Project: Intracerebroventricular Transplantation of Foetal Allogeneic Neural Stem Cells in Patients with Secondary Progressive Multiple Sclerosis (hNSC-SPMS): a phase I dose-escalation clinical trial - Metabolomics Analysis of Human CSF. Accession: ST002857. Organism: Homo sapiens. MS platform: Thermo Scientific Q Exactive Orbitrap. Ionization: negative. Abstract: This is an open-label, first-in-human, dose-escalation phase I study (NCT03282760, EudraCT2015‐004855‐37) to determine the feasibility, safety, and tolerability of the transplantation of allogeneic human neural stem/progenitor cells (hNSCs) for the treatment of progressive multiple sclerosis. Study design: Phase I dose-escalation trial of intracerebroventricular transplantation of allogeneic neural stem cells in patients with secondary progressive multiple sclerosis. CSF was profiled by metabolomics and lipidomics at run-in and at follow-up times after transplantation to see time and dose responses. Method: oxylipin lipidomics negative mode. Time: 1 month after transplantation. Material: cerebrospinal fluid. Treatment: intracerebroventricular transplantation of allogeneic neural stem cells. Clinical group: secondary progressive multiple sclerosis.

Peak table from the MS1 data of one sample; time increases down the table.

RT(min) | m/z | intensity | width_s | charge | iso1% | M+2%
4.45 | 645.0659 | 2.7e5 | 3 | 1 | 59 | 34
4.45 | 635.0373 | 1.9e5 | 2 | 1 | 42 | 52
4.45 | 271.2281 | 1.4e5 | 2 | - | - | -
4.45 | 369.1271 | 8.9e4 | 6 | - | - | -
4.45 | 499.0905 | 4.4e4 | 2 | - | - | -
4.45 | 155.0816 | 4.3e4 | 2 | - | - | -
4.45 | 421.0303 | 4.2e4 | 1 | - | - | -
4.45 | 230.9451 | 2.5e4 | 3 | - | - | -
4.47 | 301.0234 | 3.4e5 | 3 | - | - | -
4.47 | 503.0693 | 2.5e5 | 3 | 1 | 35 | -
4.47 | 350.9704 | 2.0e5 | 2 | 1 | 21 | -
4.47 | 488.1080 | 1.3e5 | 4 | - | - | -
4.47 | 397.2251 | 1.2e5 | 3 | - | - | -
4.47 | 363.0422 | 1.2e5 | 3 | - | - | -
4.47 | 507.1034 | 9.6e4 | 3 | - | - | -
4.47 | 634.0144 | 9.2e4 | 3 | - | - | -
4.47 | 467.0541 | 8.1e4 | 2 | - | - | -
4.47 | 565.0181 | 7.6e4 | 2 | - | - | -
4.47 | 388.8660 | 7.5e4 | 3 | - | - | -
4.47 | 389.2947 | 7.5e4 | 2 | - | - | -
4.47 | 473.0295 | 6.8e4 | 3 | - | - | -
4.47 | 534.9660 | 6.6e4 | 3 | - | - | -
4.47 | 530.0040 | 5.8e4 | 3 | - | - | -
4.47 | 349.0088 | 5.7e4 | 1 | - | - | -
4.47 | 532.9653 | 5.0e4 | 3 | - | - | -
4.47 | 342.9596 | 4.9e4 | 3 | - | - | -
4.47 | 282.9867 | 4.4e4 | 3 | - | - | -
4.47 | 285.2073 | 3.8e4 | 6 | - | - | -
4.47 | 351.2522 | 3.7e4 | 5 | - | - | -
4.47 | 154.9463 | 3.6e4 | 4 | - | - | -
4.47 | 215.0046 | 3.1e4 | 3 | - | - | -
4.47 | 282.9944 | 3.4e5 | 3 | 1 | 31 | 16
4.47 | 491.0003 | 3.4e5 | 3 | 1 | 51 | 46
4.47 | 477.0931 | 3.4e5 | 3 | 1 | 40 | -
4.47 | 418.9581 | 3.4e5 | 2 | 1 | 41 | 29
4.47 | 452.0723 | 3.1e5 | 3 | 1 | 24 | -
4.47 | 453.0377 | 2.9e5 | 2 | - | - | -
4.47 | 465.0923 | 2.9e5 | 3 | 1 | 33 | -
4.47 | 347.0116 | 2.9e5 | 2 | - | - | -
4.47 | 208.9751 | 2.6e5 | 2 | - | - | -
4.47 | 226.9864 | 2.5e5 | 2 | - | - | -
4.47 | 761.1511 | 2.4e5 | 2 | 1 | 73 | 42
4.47 | 539.0942 | 2.0e5 | 2 | 1 | 45 | -
4.47 | 274.9716 | 1.8e5 | 2 | - | - | -
4.47 | 360.0836 | 1.8e5 | 4 | - | - | -
4.47 | 305.9638 | 1.8e5 | 2 | - | - | -
4.47 | 689.1111 | 1.7e5 | 2 | 1 | 63 | 33
4.47 | 421.2278 | 1.7e5 | 3 | - | - | -
4.47 | 301.0057 | 1.6e5 | 3 | - | - | -
4.47 | 527.0202 | 1.5e5 | 2 | 1 | 42 | -
4.47 | 465.0553 | 1.4e5 | 2 | - | - | -
4.47 | 525.0400 | 1.2e5 | 2 | 1 | 56 | -
4.47 | 487.0539 | 1.2e5 | 3 | - | - | -
4.47 | 417.0708 | 1.2e5 | 3 | - | - | -
4.47 | 717.1062 | 1.2e5 | 2 | 1 | 71 | 36
4.47 | 457.0514 | 1.1e5 | 3 | - | - | -
4.47 | 306.9612 | 1.1e5 | 2 | - | - | -
4.47 | 491.0900 | 1.1e5 | 2 | - | - | -
4.47 | 266.9634 | 8.1e4 | 2 | - | - | -
4.47 | 287.0443 | 7.7e4 | 2 | - | - | -
4.47 | 244.9973 | 7.5e4 | 3 | - | - | -
4.47 | 102.9554 | 7.0e4 | 5 | - | - | -
4.47 | 128.9583 | 6.9e4 | 3 | - | - | -
4.47 | 441.2511 | 6.8e4 | 3 | - | - | -
4.47 | 233.9238 | 6.2e4 | 2 | - | - | -
4.47 | 447.1439 | 5.2e4 | 5 | - | - | -
4.47 | 558.9897 | 5.1e4 | 4 | - | - | -
4.47 | 102.7794 | 4.8e4 | 2 | - | - | -
4.47 | 465.1103 | 4.0e4 | 7 | - | - | -
4.47 | 171.0191 | 3.8e4 | 9 | - | - | -
4.47 | 160.9727 | 3.5e4 | 4 | - | - | -
4.48 | 507.1393 | 1.7e5 | 2 | 1 | 25 | -
4.48 | 501.0513 | 1.7e5 | 3 | 1 | 28 | 42
4.48 | 433.0136 | 1.5e5 | 3 | - | - | -
4.48 | 667.0481 | 1.2e5 | 2 | - | - | -
4.48 | 474.0938 | 7.7e4 | 3 | - | - | -
4.48 | 488.0045 | 6.1e4 | 3 | - | - | -
4.48 | 469.0440 | 5.8e4 | 3 | - | - | -
4.48 | 491.1075 | 5.8e4 | 3 | - | - | -
4.48 | 302.0230 | 5.3e4 | 2 | - | - | -
4.48 | 505.1250 | 5.3e4 | 3 | - | - | -
4.48 | 108.0441 | 4.8e4 | 10 | - | - | -
4.48 | 473.1091 | 4.6e4 | 4 | - | - | -
4.48 | 535.1339 | 4.0e4 | 4 | - | - | -
4.48 | 142.9952 | 3.9e4 | 2 | - | - | -
4.48 | 388.2711 | 2.0e5 | 3 | - | - | -
4.48 | 302.9852 | 1.0e5 | 3 | - | - | -
4.48 | 489.1098 | 6.5e4 | 3 | - | - | -
4.48 | 485.0547 | 5.4e4 | 3 | - | - | -
4.48 | 181.0975 | 2.9e4 | 19 | - | - | -
4.49 | 180.9723 | 1.4e5 | 4 | - | - | -
4.49 | 583.4330 | 1.0e5 | 4 | 1 | 43 | -
4.49 | 483.0595 | 7.7e4 | 3 | - | - | -
4.49 | 443.0123 | 6.8e4 | 4 | - | - | -
4.49 | 199.1334 | 6.7e4 | 23 | - | - | -
4.49 | 511.0801 | 6.6e4 | 2 | - | - | -
4.49 | 458.0503 | 5.4e4 | 4 | - | - | -
4.49 | 101.9324 | 3.8e4 | 6 | - | - | -
4.49 | 152.0087 | 2.9e4 | 4 | - | - | -
4.49 | 127.0364 | 2.9e4 | 6 | - | - | -
4.49 | 105.0445 | 2.6e4 | 19 | - | - | -
4.49 | 379.1560 | 3.4e5 | 7 | - | - | -
4.49 | 313.1749 | 1.2e5 | 7 | - | - | -
4.49 | 489.0013 | 8.5e4 | 3 | - | - | -
4.49 | 519.1400 | 5.6e4 | 4 | - | - | -
4.49 | 323.2201 | 4.4e4 | 6 | - | - | -
4.49 | 215.0094 | 3.9e4 | 23 | - | - | -
4.49 | 560.9869 | 3.0e4 | 2 | - | - | -
4.49 | 101.0230 | 2.8e4 | 2 | - | - | -
4.49 | 224.9988 | 2.4e4 | 3 | - | - | -
4.50 | 431.0319 | 1.9e5 | 3 | 1 | 43 | 20
4.50 | 523.0618 | 1.6e5 | 2 | 1 | 55 | 36
4.50 | 451.0231 | 8.7e4 | 2 | - | - | -
4.50 | 569.0670 | 7.0e4 | 3 | - | - | -
4.50 | 143.0452 | 6.1e4 | 23 | - | - | -
4.50 | 201.0375 | 5.4e4 | 6 | - | - | -
4.50 | 249.9781 | 4.9e4 | 19 | - | - | -
4.50 | 431.1237 | 4.7e4 | 2 | - | - | -
4.50 | 253.2172 | 4.0e4 | 4 | - | - | -
4.50 | 492.3553 | 3.5e4 | 1 | - | - | -
4.50 | 112.0391 | 3.4e4 | 19 | - | - | -
4.50 | 657.1581 | 2.8e4 | 13 | - | - | -
4.50 | 104.9525 | 2.7e4 | 3 | - | - | -
4.50 | 266.1512 | 2.6e4 | 2 | - | - | -
4.50 | 187.1333 | 2.5e4 | 20 | - | - | -
4.50 | 313.2385 | 1.0e5 | 2 | - | - | -
4.50 | 409.2728 | 8.6e4 | 2 | - | - | -
4.50 | 154.0863 | 5.6e4 | 23 | - | - | -
4.50 | 729.4799 | 5.1e4 | 2 | 1 | 57 | -
4.50 | 164.9265 | 3.9e4 | 9 | - | - | -
4.50 | 227.1650 | 3.6e4 | 18 | - | - | -
4.50 | 204.9399 | 3.5e4 | 19 | - | - | -
4.50 | 158.8922 | 3.2e4 | 18 | - | - | -
4.50 | 309.1743 | 2.6e4 | 5 | - | - | -
4.50 | 157.0496 | 2.2e4 | 18 | - | - | -
4.51 | 447.0643 | 3.1e5 | 5 | 1 | 33 | 24
4.51 | 416.3378 | 6.3e4 | 2 | - | - | -
4.51 | 619.2889 | 5.9e4 | 2 | - | - | -
4.51 | 493.0707 | 5.5e4 | 6 | - | - | -
4.51 | 164.0821 | 3.9e4 | 19 | - | - | -
4.51 | 316.0754 | 3.4e4 | 14 | - | - | -
4.51 | 389.2539 | 3.0e4 | 2 | - | - | -
4.51 | 283.2281 | 2.9e4 | 16 | - | - | -
4.51 | 163.0867 | 2.6e4 | 19 | - | - | -
4.51 | 127.0389 | 2.4e4 | 19 | - | - | -
4.51 | 241.2172 | 2.4e4 | 4 | - | - | -
4.51 | 151.0867 | 2.3e4 | 8 | - | - | -
4.51 | 114.0184 | 2.2e4 | 13 | - | - | -
4.52 | 411.0195 | 6.2e4 | 3 | 1 | 36 | -
4.52 | 423.0443 | 5.4e4 | 2 | - | - | -
4.52 | 155.0816 | 4.3e4 | 19 | - | - | -
4.52 | 479.0182 | 3.7e4 | 2 | - | - | -
4.52 | 149.0710 | 3.3e4 | 19 | - | - | -
4.52 | 215.0533 | 2.2e4 | 18 | - | - | -
4.52 | 463.0776 | 6.8e4 | 2 | - | - | -
4.52 | 655.1597 | 5.2e4 | 20 | - | - | -
4.52 | 411.1579 | 4.2e4 | 19 | - | - | -
4.52 | 313.0430 | 3.2e4 | 6 | - | - | -
4.52 | 148.8181 | 3.2e4 | 3 | - | - | -
4.52 | 216.1238 | 3.1e4 | 19 | - | - | -
4.52 | 538.3153 | 2.9e4 | 5 | - | - | -
4.53 | 414.3222 | 5.5e4 | 3 | - | - | -
4.53 | 588.3305 | 4.0e4 | 2 | - | - | -
4.53 | 271.2280 | 1.1e5 | 3 | 1 | 21 | -
4.54 | 345.1322 | 6.1e4 | 2 | - | - | -
4.54 | 289.9370 | 3.7e4 | 19 | - | - | -
4.54 | 327.0942 | 3.2e4 | 2 | - | - | -
4.55 | 499.0721 | 5.7e4 | 2 | - | - | -
4.55 | 789.4228 | 2.9e4 | 3 | - | - | -
4.55 | 165.0658 | 2.3e4 | 4 | - | - | -
4.55 | 341.2697 | 6.1e4 | 3 | - | - | -
4.55 | 525.0407 | 4.3e4 | 2 | 1 | 44 | -
4.56 | 612.3310 | 6.4e4 | 2 | 1 | 34 | -
4.57 | 485.0202 | 4.6e4 | 2 | 1 | 31 | 53
4.57 | 564.3314 | 3.5e4 | 2 | - | - | -
4.57 | 149.1983 | 2.7e4 | 4 | - | - | -
4.57 | 431.3166 | 5.2e4 | 2 | 1 | 26 | -
4.57 | 477.3223 | 3.9e4 | 2 | - | - | -
4.57 | 306.1793 | 3.7e4 | 8 | - | - | -
4.57 | 405.0351 | 3.1e4 | 3 | - | - | -
4.57 | 179.0557 | 2.4e4 | 2 | - | - | -
4.58 | 407.2571 | 1.9e5 | 2 | 1 | 19 | 30
4.59 | 409.2728 | 1.2e5 | 2 | 1 | 23 | 27
4.59 | 298.2469 | 3.7e4 | 12 | - | - | -
4.59 | 373.1632 | 2.2e4 | 7 | - | - | -
4.59 | 523.0622 | 6.5e4 | 4 | - | - | -
4.59 | 503.2866 | 3.8e4 | 3 | - | - | -
4.60 | 305.1760 | 1.9e5 | 8 | - | - | -
4.60 | 303.9889 | 3.7e4 | 19 | - | - | -
4.61 | 323.1901 | 5.0e4 | 3 | - | - | -
4.61 | 307.0474 | 4.2e4 | 5 | - | - | -
4.61 | 233.0282 | 3.6e4 | 4 | - | - | -
4.61 | 291.0163 | 2.6e4 | 3 | - | - | -
4.61 | 227.2013 | 3.4e4 | 4 | - | - | -
4.61 | 403.1771 | 2.9e4 | 2 | - | - | -
4.61 | 295.2281 | 2.5e4 | 9 | - | - | -
4.62 | 407.1454 | 3.0e5 | 2 | 1 | 21 | 32
4.62 | 299.2593 | 2.8e5 | 10 | - | - | -
4.62 | 588.3311 | 2.0e5 | 2 | 1 | 32 | -
4.62 | 243.1965 | 1.2e5 | 2 | 1 | 22 | -
4.62 | 316.0570 | 7.0e4 | 3 | - | - | -
4.62 | 425.0713 | 6.9e4 | 3 | 1 | 31 | -
4.62 | 317.0543 | 5.2e4 | 2 | - | - | -
4.62 | 424.0744 | 4.5e4 | 3 | - | - | -
4.62 | 524.2785 | 3.2e4 | 2 | - | - | -
4.62 | 365.0347 | 3.1e4 | 2 | - | - | -
4.62 | 656.3189 | 2.5e4 | 2 | - | - | -
4.62 | 199.1698 | 2.4e4 | 7 | - | - | -
4.62 | 433.0121 | 8.3e4 | 5 | 1 | 35 | 20
4.62 | 583.4335 | 2.9e4 | 4 | - | - | -
4.62 | 297.5816 | 2.8e4 | 2 | - | - | -
4.62 | 148.0506 | 2.4e4 | 18 | - | - | -
4.62 | 583.1386 | 2.4e4 | 9 | - | - | -
4.62 | 222.6786 | 2.3e4 | 2 | - | - | -
4.63 | 479.0177 | 5.2e4 | 2 | - | - | -
4.64 | 645.0662 | 2.9e5 | 2 | 1 | 52 | 41
4.64 | 418.9585 | 1.3e5 | 3 | 1 | 32 | 20
4.64 | 271.2281 | 1.1e5 | 3 | 1 | 18 | -
4.64 | 689.0930 | 1.0e5 | 2 | 1 | 50 | 34
4.64 | 576.9973 | 5.9e4 | 2 | - | - | -
4.64 | 713.0535 | 5.0e4 | 2 | 1 | 49 | 33
4.64 | 662.0563 | 4.7e4 | 3 | 1 | 45 | 37
4.64 | 683.0931 | 3.4e4 | 3 | - | - | -
4.64 | 569.0681 | 2.2e4 | 3 | - | - | -
4.64 | 667.0485 | 1.2e5 | 3 | 1 | 66 | 50
4.64 | 581.0497 | 3.4e4 | 3 | 1 | 58 | -
4.65 | 759.0441 | 6.1e4 | 3 | 1 | 76 | 55
4.65 | 283.2644 | 5.9e4 | 23 | - | - | -
4.65 | 205.1593 | 5.8e4 | 2 | - | - | -
4.66 | 164.8947 | 2.7e4 | 19 | - | - | -
4.66 | 161.8931 | 2.5e4 | 18 | - | - | -
4.66 | 379.2686 | 2.5e4 | 18 | - | - | -
4.66 | 229.1442 | 2.4e4 | 18 | - | - | -
4.66 | 367.0142 | 2.2e4 | 4 | - | - | -
4.66 | 564.3311 | 2.0e5 | 2 | 1 | 27 | -
4.66 | 282.9951 | 1.6e5 | 6 | - | - | -
4.66 | 499.0722 | 6.0e4 | 4 | - | - | -
4.66 | 403.0923 | 5.2e4 | 2 | - | - | -
4.66 | 632.3185 | 2.6e4 | 2 | - | - | -
4.66 | 183.0112 | 2.4e4 | 9 | - | - | -
4.66 | 284.9919 | 2.4e4 | 6 | - | - | -
4.67 | 241.0389 | 2.7e5 | 3 | - | - | -
4.67 | 379.1890 | 4.3e4 | 2 | - | - | -
4.67 | 242.0377 | 3.7e4 | 2 | - | - | -
4.67 | 243.0357 | 2.7e4 | 2 | - | - | -
4.67 | 449.0978 | 2.4e4 | 2 | - | - | -
4.68 | 573.0910 | 2.5e5 | 3 | 1 | 44 | 63
4.68 | 297.2436 | 1.7e5 | 13 | - | - | -
4.68 | 537.1144 | 8.2e4 | 2 | 1 | 48 | 27
4.68 | 627.1464 | 6.4e4 | 2 | 1 | 51 | 41
4.68 | 317.0371 | 4.1e4 | 4 | - | - | -
4.68 | 361.1669 | 3.2e4 | 4 | - | - | -
4.68 | 600.1097 | 3.0e4 | 2 | - | - | -
4.68 | 437.1983 | 2.2e4 | 9 | - | - | -
4.68 | 166.0864 | 3.6e4 | 22 | - | - | -
4.68 | 399.2752 | 3.5e4 | 2 | - | - | -
4.68 | 125.0708 | 3.2e4 | 19 | - | - | -
4.68 | 367.2164 | 2.6e4 | 2 | - | - | -
4.69 | 527.0209 | 5.4e4 | 2 | 1 | 41 | 28
4.69 | 653.3019 | 3.0e4 | 2 | - | - | -
4.69 | 500.2788 | 2.6e4 | 2 | - | - | -
4.70 | 495.0491 | 2.9e5 | 2 | 1 | 37 | 22
4.70 | 300.2627 | 5.4e4 | 12 | - | - | -
4.70 | 449.0435 | 8.9e4 | 4 | - | - | -
4.70 | 485.0203 | 6.6e4 | 2 | 1 | 36 | 53
4.70 | 367.2456 | 4.0e4 | 14 | - | - | -
4.71 | 389.0410 | 5.3e4 | 8 | 1 | 27 | -
4.71 | 259.1190 | 4.2e4 | 3 | - | - | -
4.71 | 156.8939 | 4.0e4 | 19 | - | - | -
4.72 | 192.9282 | 2.8e4 | 18 | - | - | -
4.72 | 116.9196 | 2.8e4 | 17 | - | - | -
4.72 | 560.3809 | 2.2e4 | 2 | - | - | -
4.72 | 493.0698 | 1.8e5 | 2 | 1 | 38 | 27
4.72 | 450.0620 | 4.7e4 | 3 | - | - | -
4.72 | 483.0409 | 4.5e4 | 2 | 1 | 40 | 61
4.72 | 327.2542 | 2.8e4 | 4 | - | - | -
4.72 | 165.0659 | 2.7e4 | 10 | - | - | -
4.73 | 393.1720 | 2.2e5 | 9 | 1 | 24 | -
4.73 | 383.1431 | 5.2e4 | 8 | 1 | 21 | 46
4.73 | 398.3277 | 4.7e4 | 4 | 1 | 27 | -
4.73 | 160.8918 | 4.6e4 | 19 | - | - | -
4.73 | 411.2906 | 4.4e4 | 3 | - | - | -
4.73 | 328.1838 | 3.5e4 | 8 | - | - | -
4.73 | 461.1590 | 2.9e4 | 9 | - | - | -
4.74 | 499.0722 | 7.6e4 | 3 | 1 | 33 | 50
4.74 | 115.9194 | 2.0e5 | 22 | - | - | -
4.74 | 509.1005 | 3.9e4 | 3 | 1 | 38 | -
4.75 | 134.8935 | 2.2e4 | 18 | - | - | -
4.76 | 559.0390 | 3.4e4 | 3 | - | - | -
4.76 | 451.0230 | 3.0e4 | 3 | - | - | -
4.77 | 271.2281 | 1.3e5 | 3 | 1 | 17 | -
4.77 | 331.2128 | 2.7e4 | 3 | - | - | -
4.77 | 659.1183 | 1.4e5 | 3 | 1 | 62 | 44
4.77 | 525.0411 | 8.0e4 | 2 | 1 | 41 | -
4.77 | 649.0893 | 6.4e4 | 2 | 1 | 55 | 68
4.78 | 434.9910 | 2.6e4 | 2 | - | - | -
4.79 | 583.0293 | 3.8e4 | 2 | 1 | 53 | -
4.79 | 316.9479 | 2.4e4 | 19 | - | - | -
4.79 | 313.0424 | 2.4e5 | 2 | - | - | -
4.79 | 493.1241 | 2.0e5 | 2 | 1 | 35 | -
4.79 | 339.2905 | 8.5e4 | 2 | 1 | 28 | -
4.79 | 671.4166 | 7.2e4 | 2 | 1 | 41 | -
4.79 | 443.0628 | 7.2e4 | 1 | - | - | -
4.79 | 477.0751 | 5.6e4 | 1 | - | - | -
4.79 | 314.0415 | 4.5e4 | 1 | - | - | -
4.79 | 471.0800 | 4.3e4 | 1 | - | - | -
4.79 | 417.0710 | 4.0e4 | 1 | - | - | -
4.79 | 450.0441 | 3.2e4 | 2 | - | - | -
4.79 | 315.2543 | 2.5e4 | 19 | - | - | -
4.79 | 388.0608 | 2.4e4 | 1 | - | - | -
4.80 | 331.0527 | 3.2e5 | 3 | - | - | -
4.80 | 685.1159 | 1.0e5 | 1 | - | - | -
4.80 | 333.0492 | 4.5e4 | 1 | - | - | -
4.80 | 315.0388 | 3.4e4 | 1 | - | - | -
4.80 | 388.0969 | 2.6e4 | 2 | - | - | -
4.80 | 407.0854 | 2.4e5 | 3 | 1 | 15 | -
4.81 | 299.2590 | 2.7e5 | 2 | - | - | -
4.81 | 126.0548 | 9.6e4 | 21 | - | - | -
4.81 | 100.9322 | 3.5e5 | 10 | - | - | -
4.81 | 613.0761 | 2.6e5 | 3 | - | - | -
4.81 | 226.0067 | 2.4e5 | 3 | - | - | -
4.81 | 614.0761 | 1.8e5 | 1 | - | - | -
4.81 | 505.0519 | 1.8e5 | 4 | - | - | -
4.81 | 433.0117 | 1.7e5 | 2 | - | - | -
4.81 | 169.0335 | 1.6e5 | 3 | - | - | -
4.81 | 307.0348 | 1.6e5 | 4 | - | - | -
4.81 | 527.0202 | 1.4e5 | 2 | - | - | -
4.82 | 221.0486 | 2.1e5 | 3 | - | - | -
4.82 | 243.0353 | 1.5e5 | 3 | - | - | -
4.82 | 147.0292 | 1.4e5 | 3 | - | - | -
4.82 | 168.0186 | 1.4e5 | 2 | - | - | -
4.82 | 299.0513 | 1.3e5 | 2 | - | - | -
4.82 | 565.1629 | 1.1e5 | 3 | - | - | -
4.82 | 540.3307 | 3.1e5 | 2 | - | - | -
4.82 | 135.0470 | 2.9e5 | 3 | - | - | -
4.82 | 152.9670 | 1.4e5 | 3 | - | - | -
4.83 | 164.8180 | 3.5e5 | 3 | - | - | -
4.83 | 282.9948 | 2.7e5 | 3 | - | - | -
4.83 | 118.9612 | 2.6e5 | 3 | - | - | -
4.83 | 103.0387 | 2.3e5 | 5 | - | - | -
4.83 | 227.0037 | 1.9e5 | 3 | - | - | -
4.83 | 207.0868 | 1.9e5 | 3 | - | - | -
4.83 | 133.9847 | 1.7e5 | 3 | - | - | -
4.83 | 137.0263 | 1.6e5 | 3 | - | - | -
4.83 | 242.0385 | 1.6e5 | 4 | - | - | -
4.83 | 192.9804 | 1.5e5 | 2 | - | - | -
4.83 | 223.6765 | 1.4e5 | 2 | - | - | -
4.83 | 158.9775 | 1.3e5 | 3 | - | - | -
4.83 | 325.2170 | 1.3e5 | 2 | - | - | -
4.83 | 357.0138 | 2.7e5 | 4 | - | - | -
4.83 | 189.0074 | 2.2e5 | 28 | - | - | -
4.83 | 431.0325 | 2.1e5 | 3 | - | - | -
4.83 | 449.0439 | 1.3e5 | 6 | - | - | -
4.83 | 567.1419 | 1.2e5 | 2 | - | - | -
4.84 | 347.0110 | 3.3e5 | 1 | - | - | -
4.84 | 554.1276 | 3.1e5 | 2 | - | - | -
4.84 | 422.1905 | 1.6e5 | 21 | - | - | -
4.84 | 152.0085 | 1.5e5 | 3 | - | - | -
4.84 | 590.3469 | 1.2e5 | 2 | - | - | -
4.84 | 389.0580 | 1.2e5 | 2 | - | - | -
4.84 | 436.0826 | 9.0e4 | 4 | - | - | -
4.85 | 526.0908 | 1.4e5 | 2 | - | - | -
4.85 | 706.0550 | 1.1e5 | 2 | - | - | -
4.85 | 191.0191 | 6.5e4 | 26 | - | - | -
4.85 | 577.0880 | 9.8e4 | 1 | - | - | -
4.85 | 171.0266 | 6.6e4 | 25 | - | - | -
4.86 | 113.0707 | 2.4e5 | 52 | - | - | -
4.86 | 135.0471 | 1.9e5 | 3 | - | - | -
4.86 | 337.2059 | 1.7e5 | 3 | - | - | -
4.86 | 123.0551 | 1.1e5 | 2 | - | - | -
4.86 | 157.0972 | 8.2e4 | 2 | - | - | -
4.86 | 164.0820 | 7.0e4 | 1 | - | - | -
4.86 | 614.0762 | 7.0e4 | 3 | - | - | -
4.86 | 157.0861 | 6.0e4 | 24 | - | - | -
4.87 | 315.0579 | 2.2e5 | 3 | - | - | -
4.87 | 425.0708 | 9.4e4 | 3 | - | - | -
4.87 | 223.1180 | 6.4e4 | 1 | - | - | -
4.87 | 615.0744 | 4.9e4 | 2 | - | - | -
4.87 | 121.0395 | 4.7e4 | 15 | - | - | -
4.87 | 660.0276 | 9.1e4 | 1 | 1 | 56 | -
4.87 | 424.0743 | 5.8e4 | 2 | - | - | -
4.87 | 437.0793 | 4.8e4 | 3 | - | - | -
4.87 | 443.3490 | 4.5e4 | 1 | - | - | -
4.87 | 316.0572 | 3.6e4 | 2 | - | - | -
4.87 | 393.1720 | 3.4e4 | 14 | - | - | -
4.87 | 317.0547 | 3.2e4 | 3 | - | - | -
4.88 | 299.2589 | 1.8e5 | 2 | - | - | -
4.88 | 238.6771 | 1.3e5 | 3 | - | - | -
4.88 | 301.0232 | 1.1e5 | 5 | - | - | -
4.88 | 146.9820 | 5.6e4 | 24 | - | - | -
4.88 | 195.0144 | 3.9e4 | 2 | - | - | -
4.88 | 148.8201 | 3.5e4 | 2 | - | - | -
4.88 | 300.0255 | 1.7e5 | 6 | - | - | -
4.88 | 120.0554 | 5.9e4 | 15 | - | - | -
4.88 | 137.0264 | 5.9e4 | 5 | - | - | -
4.88 | 360.9736 | 3.1e4 | 2 | - | - | -
4.88 | 594.1232 | 2.9e4 | 7 | - | - | -
4.88 | 509.0645 | 2.5e4 | 2 | - | - | -
4.89 | 398.3274 | 8.1e4 | 3 | - | - | -
4.89 | 586.9876 | 5.3e4 | 3 | 1 | 47 | -
